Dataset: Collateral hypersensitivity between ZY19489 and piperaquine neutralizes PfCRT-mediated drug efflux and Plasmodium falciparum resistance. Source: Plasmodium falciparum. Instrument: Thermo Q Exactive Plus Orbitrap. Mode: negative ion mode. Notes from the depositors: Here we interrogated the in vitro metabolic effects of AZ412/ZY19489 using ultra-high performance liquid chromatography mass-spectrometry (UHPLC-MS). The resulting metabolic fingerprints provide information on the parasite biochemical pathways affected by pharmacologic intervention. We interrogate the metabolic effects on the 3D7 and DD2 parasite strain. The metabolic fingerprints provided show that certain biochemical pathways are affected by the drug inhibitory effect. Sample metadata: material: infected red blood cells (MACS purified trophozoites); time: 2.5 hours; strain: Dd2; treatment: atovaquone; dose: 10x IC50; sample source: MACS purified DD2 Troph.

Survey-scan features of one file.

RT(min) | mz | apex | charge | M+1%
19.96 | 408.200 | 8.2e4 | - | -
19.96 | 333.255 | 7.7e4 | - | -
19.96 | 524.416 | 7.7e4 | - | -
19.96 | 388.227 | 7.6e4 | - | -
19.96 | 642.544 | 7.4e4 | - | -
19.96 | 568.471 | 7.4e4 | - | -
19.97 | 919.232 | 1.4e5 | 1 | 56
19.97 | 510.428 | 1.1e5 | - | -
19.97 | 528.475 | 9.3e4 | - | -
19.97 | 339.302 | 9.2e4 | - | -
19.97 | 307.156 | 9.2e4 | - | -
19.97 | 398.311 | 7.0e4 | - | -
19.98 | 279.245 | 5.4e5 | 1 | 20
19.98 | 487.412 | 4.6e5 | 1 | 32
19.98 | 483.381 | 2.1e5 | - | -
19.98 | 539.407 | 1.1e5 | - | -
19.98 | 321.255 | 1.1e5 | - | -
19.98 | 459.112 | 1.0e5 | - | -
19.98 | 475.290 | 9.9e4 | - | -
19.98 | 400.319 | 9.1e4 | - | -
19.99 | 565.423 | 4.9e5 | 1 | 36
19.99 | 324.255 | 2.6e5 | - | -
19.99 | 567.439 | 1.6e5 | - | -
19.99 | 368.292 | 8.5e4 | - | -
19.99 | 394.308 | 7.0e4 | - | -
20.00 | 426.251 | 1.4e5 | - | -
20.00 | 736.185 | 7.4e4 | - | -
20.01 | 428.314 | 2.0e5 | - | -
20.01 | 385.234 | 8.3e4 | - | -
20.02 | 263.166 | 5.7e5 | 1 | 17
20.02 | 292.205 | 2.2e5 | - | -
20.02 | 616.363 | 2.1e5 | - | -
20.02 | 388.233 | 1.7e5 | - | -
20.02 | 387.237 | 1.0e5 | - | -
20.02 | 431.313 | 9.2e4 | - | -
20.03 | 370.216 | 5.8e5 | 1 | 23
20.03 | 285.219 | 4.2e5 | 1 | 17
20.03 | 345.240 | 3.9e5 | - | -
20.03 | 308.224 | 3.9e5 | 1 | 17
20.03 | 431.185 | 2.8e5 | - | -
